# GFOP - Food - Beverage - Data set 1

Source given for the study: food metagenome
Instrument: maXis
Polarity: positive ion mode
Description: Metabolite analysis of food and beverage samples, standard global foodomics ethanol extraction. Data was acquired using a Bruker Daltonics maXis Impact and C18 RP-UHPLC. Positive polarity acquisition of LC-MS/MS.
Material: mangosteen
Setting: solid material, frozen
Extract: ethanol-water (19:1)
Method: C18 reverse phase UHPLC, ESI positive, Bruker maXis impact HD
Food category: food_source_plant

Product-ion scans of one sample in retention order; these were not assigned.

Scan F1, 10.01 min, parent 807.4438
#mz INTENSITY
363.123 100
364.128 32
379.154 16
365.110 15
325.108 14
355.119 11
337.106 8
233.079 7
425.085 6
335.091 6
323.092 6
356.120 6
377.140 5
339.124 5
353.103 5
685.336 5
545.177 4
425.304 4

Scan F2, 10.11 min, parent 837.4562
#mz INTENSITY
367.117 100
355.118 48
393.134 38
463.215 31
369.133 31
423.181 27
368.122 26
837.458 24
411.182 22
357.133 19
781.393 19
379.154 18
407.152 13
782.400 11
763.383 10
409.167 10
356.121 9
394.139 7

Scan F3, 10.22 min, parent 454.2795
#mz INTENSITY
194.027 100
454.276 22
195.031 12
234.058 11
196.026 5
318.153 4
248.076 2

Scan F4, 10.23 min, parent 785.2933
#mz INTENSITY
184.074 100
355.119 41
409.166 32
337.108 30
782.575 26
325.109 20
783.577 17
379.156 15
365.109 11
356.121 10
461.198 10
363.122 9
410.169 9
407.153 7
281.043 6
443.180 6
395.149 5
351.123 4

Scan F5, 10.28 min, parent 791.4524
#mz INTENSITY
337.107 100
184.074 46
281.044 25
338.110 22
325.107 5
788.615 5
791.454 5
365.108 5
282.049 5
339.118 4
185.077 4
319.096 4
735.387 3
393.170 3
789.614 3

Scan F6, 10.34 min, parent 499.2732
#mz INTENSITY
241.083 100
240.102 23
242.088 8
259.096 6
365.110 4

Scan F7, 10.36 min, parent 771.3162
#mz INTENSITY
379.155 100
393.171 44
380.158 24
323.092 22
337.109 20
394.174 14
391.155 13
365.107 9
324.096 7
361.144 5
381.158 5
389.138 5
403.154 5
338.110 5
459.227 4
659.191 4
325.107 3
339.125 3

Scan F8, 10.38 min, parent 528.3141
#mz INTENSITY
236.037 100
496.289 44
464.264 41
238.054 33
365.106 32
497.293 23
237.041 15
292.103 11
221.012 10
206.025 9
328.138 9
208.044 8
304.099 8
424.233 7
465.266 7
260.069 7
498.278 7
203.054 6

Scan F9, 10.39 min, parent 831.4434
#mz INTENSITY
831.444 100
571.195 59
572.198 22
447.069 21
409.163 6
448.072 5
573.196 5
707.324 3
553.184 3
365.106 2
708.318 2
449.074 1
554.176 1

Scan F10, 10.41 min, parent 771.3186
#mz INTENSITY
393.171 100
379.155 93
337.106 49
394.172 25
380.159 23
323.091 19
325.107 15
338.109 10
445.202 10
339.122 8
365.111 7
395.178 6
459.215 6
326.114 6
389.140 4
375.157 4
631.191 4
324.095 4

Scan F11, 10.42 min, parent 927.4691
#mz INTENSITY
325.108 100
381.170 50
449.234 46
925.586 24
411.181 22
326.113 22
355.120 19
365.104 16
517.297 15
450.235 14
382.174 11
412.185 6
518.299 6
463.209 4
327.117 4
356.120 3
379.160 2
464.213 2

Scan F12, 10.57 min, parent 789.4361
#mz INTENSITY
365.139 100
379.154 34
366.143 23
325.107 13
789.435 10
184.073 9
323.092 8
380.159 8
529.186 7
527.170 5
153.055 5
787.422 4
363.127 3
193.087 3
367.147 3
326.113 2
735.387 2
733.373 2

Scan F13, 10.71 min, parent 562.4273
#mz INTENSITY
562.426 100
204.102 35
302.173 12
284.166 7
310.311 5
303.177 4
282.279 4
205.111 4
544.407 4
560.411 4
465.358 3
559.358 3

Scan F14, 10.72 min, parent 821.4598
#mz INTENSITY
819.448 100
409.165 96
421.165 84
353.103 38
821.458 35
765.399 29
422.168 28
410.167 23
355.116 20
423.180 18
766.404 15
763.385 13
709.334 12
411.177 11
365.103 11
367.118 10
153.054 8
764.384 8

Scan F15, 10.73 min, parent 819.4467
#mz INTENSITY
421.165 100
819.446 85
409.165 80
422.169 27
410.166 19
763.383 13
353.102 13
765.395 9
365.104 9
355.120 8
367.115 7
423.176 7
559.196 6
764.389 6
153.054 6
817.428 5
411.175 4
709.336 4

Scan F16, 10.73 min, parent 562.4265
#mz INTENSITY
562.425 100
204.101 33
302.176 14
284.164 7
205.104 6
464.358 5
544.413 5
545.424 4
465.348 4
303.180 4
310.313 3
282.280 3
286.179 3
365.100 3
492.384 2
191.092 2
299.305 2
285.161 2

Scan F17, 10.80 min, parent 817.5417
#mz INTENSITY
817.543 100
763.387 14
367.119 8
814.534 8
559.191 7
764.392 7
815.039 7
815.556 6
369.136 5
409.167 5
351.124 4
423.188 4
365.118 4
505.146 4
421.167 4
355.113 3
503.134 3
363.123 3

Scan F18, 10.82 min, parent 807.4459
#mz INTENSITY
353.103 100
751.385 42
355.118 29
341.103 26
409.166 23
807.445 23
343.119 23
752.388 22
354.106 22
397.165 13
297.040 10
193.085 7
410.169 6
753.389 6
153.054 6
344.122 6
356.122 6
342.106 5

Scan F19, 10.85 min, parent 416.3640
#mz INTENSITY
151.075 100
416.366 41
150.068 41
191.109 28
152.081 14
177.093 8
362.378 8
364.358 6
336.324 6
107.086 6
135.118 5
205.124 5
123.080 5
348.364 3
192.108 3
93.068 3
334.347 3
153.086 2

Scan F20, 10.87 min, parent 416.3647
#mz INTENSITY
151.076 100
150.069 27
416.365 23
191.108 21
152.080 10
177.092 7
205.124 5
336.324 3
122.071 3
364.358 2
173.096 2
135.081 2
362.378 2
164.083 2
135.117 2

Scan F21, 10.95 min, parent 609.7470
#mz INTENSITY
609.748 100
590.550 5
365.107 5
268.225 4
447.295 4
563.369 4
496.335 3

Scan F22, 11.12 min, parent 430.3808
#mz INTENSITY
165.091 100
430.381 37
164.083 23
205.122 14
166.095 14
177.091 9
163.111 8
191.107 8
136.088 5
149.095 5
365.105 5
137.097 4
219.139 3
135.080 3
233.154 3
173.020 3
203.050 2

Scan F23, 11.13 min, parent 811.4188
#mz INTENSITY
811.419 100
551.169 46
433.272 29
173.023 24
552.170 18
239.070 18
499.317 14
434.273 9
401.138 7
553.175 3
500.311 3
385.108 3
569.173 2
240.071 2
191.030 2
400.130 2
283.242 2
367.328 2

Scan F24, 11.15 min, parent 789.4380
#mz INTENSITY
337.110 100
339.123 38
735.391 36
325.108 34
393.171 32
379.152 22
511.173 18
771.425 18
736.394 17
338.113 15
327.126 14
394.169 14
381.166 14
786.010 12
772.424 12
380.158 11
153.052 11
319.096 10

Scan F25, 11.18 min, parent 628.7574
#mz INTENSITY
628.759 100
365.105 13
438.286 5
447.295 4
621.407 4
625.531 4
389.253 3
563.375 3
467.305 3
496.337 3
331.207 2

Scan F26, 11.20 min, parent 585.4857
#mz INTENSITY
329.246 100
585.483 49
330.255 26
365.109 10
558.017 10
474.321 6

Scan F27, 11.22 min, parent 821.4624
#mz INTENSITY
367.118 100
765.399 38
368.121 25
369.133 25
355.118 21
821.462 21
766.403 20
357.133 20
423.181 20
411.181 11
370.137 6
424.185 5
767.408 5
356.122 5
193.086 5
358.136 4
153.054 4
349.108 4

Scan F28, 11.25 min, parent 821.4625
#mz INTENSITY
367.118 100
765.399 35
369.133 25
355.119 25
368.122 23
821.463 21
357.134 20
423.182 20
766.403 18
411.181 10
370.137 6
424.183 6
767.407 5
358.136 5
193.086 4
356.121 4
349.107 4
153.055 4

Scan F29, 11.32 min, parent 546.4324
#mz INTENSITY
546.430 100
286.182 14
544.410 4
193.014 3
287.189 3
285.169 3

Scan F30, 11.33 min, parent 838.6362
#mz INTENSITY
838.638 100
838.348 1

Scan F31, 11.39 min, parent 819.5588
#mz INTENSITY
819.559 100
537.305 14
636.593 8
654.604 4
637.598 4
538.307 4
280.264 3
643.529 3
655.607 3
262.255 2
298.277 2
618.585 2
339.284 1
355.116 1
644.528 1
340.294 1
367.114 1
638.599 1

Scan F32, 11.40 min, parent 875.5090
#mz INTENSITY
421.164 100
819.446 73
875.511 48
820.451 41
409.166 30
422.168 28
477.230 25
423.178 20
411.181 18
763.379 17
465.231 12
821.451 12
355.118 12
367.118 11
365.103 11
764.391 9
478.228 8
873.074 7

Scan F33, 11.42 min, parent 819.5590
#mz INTENSITY
819.560 100
537.305 12
636.592 8
654.605 5
637.596 5
538.307 4
280.264 4
262.255 4
643.524 3
655.605 3
509.312 2
298.274 2
339.291 2
618.588 2
356.353 1
644.530 1
340.292 1
367.115 1

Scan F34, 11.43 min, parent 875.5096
#mz INTENSITY
421.166 100
819.446 64
875.510 55
820.450 46
409.166 43
477.230 34
422.168 32
365.107 31
423.180 24
763.381 18
411.183 16
355.118 14
764.387 12
821.452 12
465.235 11
872.565 11
873.069 10
193.084 9

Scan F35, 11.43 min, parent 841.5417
#mz INTENSITY
838.638 100
839.639 62
841.541 59
559.289 10
560.288 3
365.103 3
839.465 2
839.527 2
692.507 2

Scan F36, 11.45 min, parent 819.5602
#mz INTENSITY
819.561 100
636.592 44
637.598 31
654.604 29
280.264 19
618.580 15
537.303 14
365.105 13
367.114 12
655.608 11
298.279 10
262.251 8
563.189 7
638.599 7
263.234 6
356.351 6
817.563 6
816.059 6

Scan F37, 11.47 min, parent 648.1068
#mz INTENSITY
648.104 100
365.108 6
621.421 5
203.058 4
337.112 4
467.312 4
505.334 4
447.290 3
632.098 3
554.372 3
632.764 3
389.248 3
496.827 3
233.176 3
533.330 3
563.371 3
438.292 2
409.273 2

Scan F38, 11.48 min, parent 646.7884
#mz INTENSITY
365.105 100
380.244 65
621.419 59
643.772 50
313.196 40
505.331 39
337.109 36
447.297 36
371.242 36
496.321 34
409.252 32
632.410 32
481.307 31
157.103 31
438.283 31
533.330 31
563.383 29
510.323 29

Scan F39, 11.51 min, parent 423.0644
#mz INTENSITY
365.104 100
203.054 38
185.043 17
366.106 15
321.141 6
421.204 6
353.258 5

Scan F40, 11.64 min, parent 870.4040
#mz INTENSITY
870.404 100
610.153 69
611.155 33
612.165 30
805.579 21
806.582 11
365.106 10
613.172 9
666.214 8
667.228 6
801.340 5
678.216 4
419.148 4
806.529 4
734.279 4
817.436 3
735.283 3
867.452 3

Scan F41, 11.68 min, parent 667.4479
#mz INTENSITY
667.451 100
665.535 6
447.289 5
409.264 5
525.344 5
591.373 4
563.377 3
554.371 3
467.314 3
417.247 3
389.247 3
652.437 3
505.332 3
117.095 3
475.296 3
99.080 2

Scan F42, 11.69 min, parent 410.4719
#mz INTENSITY
410.472 100
150.055 11
152.065 3
355.117 3

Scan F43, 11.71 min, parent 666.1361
#mz INTENSITY
365.103 100
409.268 76
533.339 63
438.295 62
622.027 60
663.449 60
652.101 59
452.289 57
505.336 57
351.227 55
563.379 55
651.767 54
394.248 52
467.809 50
447.295 48
87.044 45
649.413 43
525.852 40

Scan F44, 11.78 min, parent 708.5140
#mz INTENSITY
607.391 100
663.454 89
551.329 72
495.267 62
365.105 58
608.395 43
664.462 39
552.331 31
496.268 21
665.456 10
366.108 10
553.331 8
609.393 7
439.195 6
203.051 5
440.197 3
705.471 3
708.516 3

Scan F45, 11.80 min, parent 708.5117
#mz INTENSITY
607.392 100
663.453 92
551.329 92
495.267 65
608.394 46
664.455 43
552.332 36
496.270 20
365.104 19
439.204 9
665.458 9
553.336 7
609.396 7
440.205 4
497.277 3
708.508 3
366.109 2
663.341 2

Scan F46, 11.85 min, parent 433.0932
#mz INTENSITY
365.107 100
203.052 50
173.020 16
185.042 15
366.106 13
431.297 4
204.056 4
365.042 3

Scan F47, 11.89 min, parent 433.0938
#mz INTENSITY
365.106 100
203.053 60
173.021 33
366.110 20
185.043 19
367.115 6
104.993 4
204.058 3

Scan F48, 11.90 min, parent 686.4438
#mz INTENSITY
686.448 100
365.108 9
423.263 7
671.118 6
481.311 5
417.245 4
452.287 4
87.043 3
621.415 3
649.408 3
670.785 3
475.290 3
203.055 3
367.114 3
482.308 3
366.105 3
591.352 3
531.318 2

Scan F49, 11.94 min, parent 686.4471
#mz INTENSITY
686.450 100
475.290 8
365.108 6
452.284 6
670.785 5
510.339 5
423.263 5
679.470 4
539.351 4
671.117 4
671.451 4
568.362 4
417.246 4
233.171 3
683.449 3
409.282 3
621.413 3
452.779 3

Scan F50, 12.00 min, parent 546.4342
#mz INTENSITY
546.427 100
286.179 83
287.182 20
288.186 11
365.106 9
328.226 8
190.084 4
192.100 4
544.411 3

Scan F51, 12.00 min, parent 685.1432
#mz INTENSITY
365.108 100
615.504 94
447.297 60
679.462 48
616.493 43
683.439 43
467.309 41
682.457 37
423.264 32
366.105 31
409.271 31
438.294 31
510.324 25
525.347 25

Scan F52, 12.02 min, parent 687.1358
#mz INTENSITY
687.134 100
685.432 40
380.245 8
467.311 5
365.107 5
496.332 5
438.293 5
371.239 4
679.467 4
505.331 4
622.427 3
616.499 3
621.412 2
389.256 2

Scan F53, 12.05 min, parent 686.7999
#mz INTENSITY
686.799 100
467.307 9
496.328 7
380.251 6
670.783 5
525.352 5
117.088 5
438.283 4
679.485 4
683.434 4
365.108 4
621.421 4
447.299 3
505.341 3
409.271 3
175.136 3
342.215 3

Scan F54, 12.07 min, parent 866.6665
#mz INTENSITY
866.669 100
863.502 2
864.512 1
591.268 1
590.252 1

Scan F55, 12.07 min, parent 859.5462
#mz INTENSITY
859.547 100
599.298 37
600.303 14
589.242 3
601.302 2
857.535 2
597.280 1
590.252 1

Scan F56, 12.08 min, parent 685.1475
#mz INTENSITY
467.315 100
447.288 90
438.295 84
615.490 84
409.770 69
679.463 68
389.252 65
505.341 54
682.127 54
563.370 54

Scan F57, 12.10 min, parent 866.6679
#mz INTENSITY
866.671 100
864.396 1
863.519 1

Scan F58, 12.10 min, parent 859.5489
#mz INTENSITY
859.549 100
599.298 45
600.303 16
601.307 5
857.530 5
365.117 2

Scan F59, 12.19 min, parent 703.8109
#mz INTENSITY
365.104 100
366.109 16
510.333 12
203.053 11
475.291 11
394.241 10
481.306 10
417.249 9
690.466 8
452.790 7
367.112 7
649.424 7
539.352 7

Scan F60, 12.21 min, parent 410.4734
#mz INTENSITY
410.474 100
152.071 16
150.055 15
